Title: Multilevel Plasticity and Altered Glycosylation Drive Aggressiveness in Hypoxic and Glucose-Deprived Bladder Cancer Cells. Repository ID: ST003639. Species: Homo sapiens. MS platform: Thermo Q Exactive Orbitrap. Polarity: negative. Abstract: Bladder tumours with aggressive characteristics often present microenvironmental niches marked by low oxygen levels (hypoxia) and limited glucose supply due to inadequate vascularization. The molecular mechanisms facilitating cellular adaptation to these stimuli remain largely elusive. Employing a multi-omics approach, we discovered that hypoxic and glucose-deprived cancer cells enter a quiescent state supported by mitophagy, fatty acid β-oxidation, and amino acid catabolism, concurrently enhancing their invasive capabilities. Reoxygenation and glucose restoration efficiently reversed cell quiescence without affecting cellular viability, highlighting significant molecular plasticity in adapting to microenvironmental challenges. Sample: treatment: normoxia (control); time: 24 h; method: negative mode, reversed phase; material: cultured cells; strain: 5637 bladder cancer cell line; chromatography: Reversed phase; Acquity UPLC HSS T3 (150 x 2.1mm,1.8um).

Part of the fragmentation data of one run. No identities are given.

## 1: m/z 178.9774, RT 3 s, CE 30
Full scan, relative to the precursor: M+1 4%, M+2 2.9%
90.9970 71
104.9271 4
134.9872 100
178.9774 11

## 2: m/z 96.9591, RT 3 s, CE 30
78.9579 14
79.9562 6
96.9591 100

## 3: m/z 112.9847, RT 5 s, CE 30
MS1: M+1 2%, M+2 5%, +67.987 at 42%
68.9946 100

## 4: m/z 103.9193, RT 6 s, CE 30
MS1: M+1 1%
56.1160 2
61.6644 2
76.4398 2
87.9240 2
103.9193 100

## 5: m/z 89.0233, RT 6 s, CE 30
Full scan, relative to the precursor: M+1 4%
50.9128 2
71.0127 4
87.0083 2
89.0233 100

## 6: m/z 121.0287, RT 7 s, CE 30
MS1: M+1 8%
86.8684 2
93.0336 5
109.8977 2
121.0287 100

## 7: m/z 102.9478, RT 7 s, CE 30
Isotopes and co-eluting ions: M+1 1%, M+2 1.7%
87.9242 100

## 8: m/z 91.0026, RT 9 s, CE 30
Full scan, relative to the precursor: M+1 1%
69.4963 97
75.0126 100
82.5137 87

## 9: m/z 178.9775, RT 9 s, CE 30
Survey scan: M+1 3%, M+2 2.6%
90.9971 66
104.9271 4
134.9873 100
178.9776 13

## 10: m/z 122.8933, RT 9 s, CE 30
59.9493 8
78.9969 83
82.9875 10
87.9242 24
94.9922 24
97.1306 10
105.9353 16
122.8931 100

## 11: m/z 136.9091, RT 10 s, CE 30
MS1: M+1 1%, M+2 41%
92.9189 100
93.0336 17
108.0208 6

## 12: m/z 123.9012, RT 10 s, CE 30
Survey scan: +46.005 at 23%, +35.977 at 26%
63.0544 6
78.9970 12
87.9241 100
94.9920 13
105.9349 37
123.9009 11
